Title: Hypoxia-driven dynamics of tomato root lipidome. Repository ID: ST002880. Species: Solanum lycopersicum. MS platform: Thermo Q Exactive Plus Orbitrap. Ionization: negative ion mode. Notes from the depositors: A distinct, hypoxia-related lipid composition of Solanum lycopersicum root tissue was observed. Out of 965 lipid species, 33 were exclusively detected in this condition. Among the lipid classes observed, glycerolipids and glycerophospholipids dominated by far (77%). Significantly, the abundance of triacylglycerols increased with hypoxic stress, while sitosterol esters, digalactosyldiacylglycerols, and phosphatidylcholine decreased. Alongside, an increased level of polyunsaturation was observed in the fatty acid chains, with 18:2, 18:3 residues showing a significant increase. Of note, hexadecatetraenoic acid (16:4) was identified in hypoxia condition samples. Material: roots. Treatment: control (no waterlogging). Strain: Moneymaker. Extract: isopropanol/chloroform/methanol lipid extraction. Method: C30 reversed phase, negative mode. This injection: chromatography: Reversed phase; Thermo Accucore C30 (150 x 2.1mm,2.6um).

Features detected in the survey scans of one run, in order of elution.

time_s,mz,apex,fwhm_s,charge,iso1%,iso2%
678,529.3474,7.9e4,10,-,-,-
680,824.4638,1.5e5,14,-,-,-
680,973.4753,8.2e4,16,1,86,23
681,887.5140,1.5e5,15,1,60,22
683,764.5208,9.4e4,10,-,-,-
684,877.2161,5.9e5,7,1,63,64
684,239.0594,1.1e5,7,-,-,-
687,557.3784,2.0e5,10,1,37,-
688,481.3689,6.4e5,12,1,36,7
689,933.5045,1.1e5,7,1,78,-
689,575.4355,8.4e4,7,1,25,-
690,789.5149,1.9e5,6,1,52,-
692,101.9400,1.1e5,10,-,-,-
692,226.9782,8.9e4,11,-,-,-
692,447.3054,8.1e4,12,-,-,-
694,701.4213,9.1e4,14,-,-,-
695,851.5020,4.6e5,6,1,43,15
695,897.4922,4.5e5,8,1,63,27
695,258.9009,3.8e5,13,-,-,-
695,756.4826,3.2e5,10,1,41,-
695,118.9229,2.8e5,15,-,-,-
695,130.9278,2.3e5,17,-,-,-
695,200.8583,2.2e5,13,-,-,-
695,173.9254,1.5e5,16,-,-,-
695,199.8504,1.0e5,11,-,-,-
695,156.8938,9.1e4,16,-,-,-
695,160.8917,8.3e4,15,-,-,-
695,158.9676,8.2e4,10,-,-,-
695,128.9273,8.0e4,13,-,-,-
697,786.5299,8.8e5,13,1,43,12
697,569.3786,7.2e5,11,1,36,-
697,212.9104,6.2e5,19,-,-,-
697,812.5456,3.7e5,18,1,44,-
697,657.3564,1.9e5,8,1,44,-
697,112.9800,1.4e5,16,-,-,-
697,162.8925,1.2e5,14,-,-,-
697,792.5367,1.1e5,15,-,-,-
697,683.3719,1.1e5,6,1,38,-
697,754.5035,1.0e5,11,-,-,-
697,729.3619,9.6e4,8,1,68,-
697,303.8986,9.5e4,11,-,-,-
697,259.9008,8.8e4,13,-,-,-
697,213.9104,8.4e4,16,-,-,-
697,160.9345,8.3e4,11,-,-,-
697,782.4983,8.0e4,8,-,-,-
699,819.5007,3.5e5,10,1,54,12
699,589.3685,3.1e5,11,1,44,-
699,703.3457,2.0e5,10,1,55,20
699,765.5167,1.8e5,13,1,53,-
699,615.3841,1.4e5,13,1,52,-
700,643.4157,1.8e5,10,1,38,-
702,597.4100,6.5e5,13,1,46,6
705,369.3376,3.4e5,15,1,22,-
705,791.5317,2.3e5,16,-,-,-
705,415.2241,1.2e5,188,-,-,-
707,136.8905,1.3e5,29,-,-,-
707,621.4097,8.8e4,15,1,51,-
708,698.4773,7.8e5,16,1,41,-
708,836.4181,9.3e4,15,1,59,25
710,571.3943,4.2e5,13,1,42,-
710,617.3995,1.4e5,10,1,25,-
710,885.4218,9.6e4,16,1,61,18
713,843.4127,1.4e5,11,1,58,17
715,774.5295,8.2e5,15,1,41,15
715,769.5028,6.8e5,10,1,42,14
715,728.4884,1.0e5,8,1,48,-
716,503.3317,8.5e5,11,1,31,-
716,740.4876,6.3e5,10,1,47,17
716,829.5140,1.7e5,15,1,60,-
718,340.2364,2.3e5,59,1,11,-
718,617.3093,1.7e5,10,1,45,-
718,571.3191,1.5e5,10,1,42,-
720,145.9225,7.8e5,11,-,-,-
720,160.9783,2.1e5,31,-,-,-
720,159.0390,1.0e5,16,-,-,-
721,838.5610,8.6e5,11,1,49,19
721,780.5191,4.8e5,13,1,48,16
721,383.2595,2.5e5,34,-,-,-
721,130.9278,2.3e5,13,-,-,-
721,871.5528,1.0e5,11,-,-,-
723,160.9729,5.5e5,32,1,6,-
723,133.9224,5.3e5,16,-,-,-
723,325.0589,3.6e5,58,1,22,11
723,585.4101,2.3e5,15,1,38,-
723,754.5036,2.0e5,13,1,46,-
723,828.5372,1.6e5,16,-,-,-
723,771.4419,1.2e5,10,-,-,-
723,294.1795,8.4e4,42,-,-,-
724,146.9224,2.2e5,40,-,-,-
724,725.4365,2.2e5,11,1,54,14
724,158.9676,1.1e5,31,-,-,-
726,748.5145,3.8e5,15,1,41,34
726,858.4681,2.3e5,16,1,57,47
726,889.6287,1.4e5,18,1,81,30
726,870.5255,1.3e5,15,-,-,-
726,815.4605,9.5e4,16,-,-,-
728,731.4877,2.2e5,31,1,51,-
729,159.9779,5.7e5,32,-,-,-
729,653.5003,1.1e5,13,1,46,-
731,100.9245,3.9e5,21,-,-,-
731,112.9803,1.1e5,13,-,-,-
731,115.9232,8.4e4,23,-,-,-
732,160.9174,2.0e5,18,-,-,-
732,194.0816,1.4e5,22,-,-,-
732,112.9799,1.3e5,16,-,-,-
732,112.9460,1.2e5,13,-,-,-
734,133.9224,6.5e5,10,1,11,-
734,724.4930,5.3e5,10,1,39,14
734,142.9279,5.0e5,32,-,-,-
734,114.9327,5.0e5,24,-,-,-
734,130.9278,3.0e5,16,-,-,-
734,216.8792,2.4e5,34,-,-,-
734,112.9883,1.9e5,21,-,-,-
734,115.9237,1.1e5,23,-,-,-
734,112.9976,1.0e5,6,-,-,-
734,341.8574,8.4e4,16,-,-,-
734,180.9726,8.4e4,16,-,-,-
736,134.8934,6.9e5,14,-,-,-
736,100.9245,3.8e5,13,-,-,-
736,131.9144,2.2e5,32,1,13,-
736,146.9216,2.2e5,55,-,-,-
736,199.8504,1.8e5,14,-,-,-
736,134.9206,1.6e5,31,-,-,-
736,221.8784,1.6e5,34,-,-,-
736,795.5276,1.4e5,13,-,-,-
736,114.9885,1.2e5,23,-,-,-
736,187.8881,1.2e5,32,-,-,-
736,101.9400,1.1e5,19,-,-,-
736,334.8548,9.1e4,14,-,-,-
736,228.9938,8.5e4,23,-,-,-
736,643.1785,8.5e4,14,-,-,-
737,258.9008,9.0e5,14,-,-,-
737,647.3893,2.1e5,18,1,55,-
737,259.9007,1.9e5,14,-,-,-
737,342.8551,1.3e5,13,-,-,-
737,159.8929,1.2e5,14,-,-,-
737,213.9103,1.1e5,16,-,-,-
737,128.9273,1.1e5,32,-,-,-
737,156.8939,1.1e5,18,-,-,-
737,160.9345,1.0e5,16,-,-,-
739,113.9249,7.5e5,31,-,-,-
739,133.9224,6.5e5,10,-,-,-
739,189.9204,6.1e5,19,-,-,-
739,101.9323,5.0e5,32,-,-,-
739,200.8583,4.8e5,14,-,-,-
739,118.9229,4.5e5,18,-,-,-
739,222.8778,4.2e5,21,-,-,-
739,145.9301,3.9e5,16,-,-,-
739,557.3784,3.8e5,19,1,35,-
739,219.8782,3.0e5,32,-,-,-
739,220.8771,3.0e5,19,-,-,-
739,113.0229,2.5e5,8,-,-,-
739,796.5129,2.3e5,10,1,35,22
739,136.8904,2.3e5,14,-,-,-
739,303.8986,2.0e5,14,1,30,-
739,224.8799,1.9e5,23,-,-,-
739,728.4786,1.7e5,11,1,50,-
739,118.9351,1.6e5,31,-,-,-
739,226.9781,1.4e5,13,-,-,-
739,102.9305,1.3e5,26,-,-,-
739,160.8917,1.3e5,19,-,-,-
739,336.8557,1.3e5,13,-,-,-
739,754.5391,1.3e5,10,1,42,-
739,770.4985,1.3e5,13,1,54,-
739,256.9063,1.2e5,13,-,-,-
739,188.8870,1.2e5,19,-,-,-
739,101.9227,1.2e5,21,-,-,-
739,112.9976,1.2e5,8,-,-,-
739,693.3949,1.1e5,16,1,42,-
739,115.9592,1.1e5,13,-,-,-
739,333.8561,1.0e5,13,-,-,-
739,115.9151,1.0e5,8,-,-,-
739,673.4043,9.9e4,11,1,50,-
739,611.4253,9.1e4,23,1,48,-
739,663.4516,9.0e4,10,1,64,-
739,717.3612,8.2e4,10,1,63,-
741,149.9358,6.7e5,120,-,-,-
741,118.9256,2.8e5,31,-,-,-
741,112.9802,1.7e5,18,-,-,-
741,112.9810,1.5e5,13,-,-,-
741,218.8775,1.4e5,32,-,-,-
741,779.4991,1.0e5,8,1,66,-
741,116.9316,9.0e4,17,-,-,-
741,206.9722,8.9e4,24,-,-,-
741,160.9901,8.4e4,18,-,-,-
742,190.8876,1.6e5,34,-,-,-
742,162.8925,1.4e5,34,-,-,-
742,682.4876,1.4e5,13,-,-,-
742,201.8584,9.8e4,14,-,-,-
742,184.8890,9.8e4,34,-,-,-
742,115.8788,9.5e4,19,-,-,-
742,157.9000,9.4e4,16,-,-,-
742,135.8936,7.9e4,14,-,-,-
744,817.5145,7.2e5,13,1,55,18
744,575.4353,5.2e5,13,1,31,-
744,750.5074,2.7e5,8,1,41,16
744,693.4724,2.3e5,13,1,35,-
744,705.4715,2.1e5,13,1,34,-
744,112.9450,1.6e5,21,-,-,-
744,173.9253,1.4e5,18,-,-,-
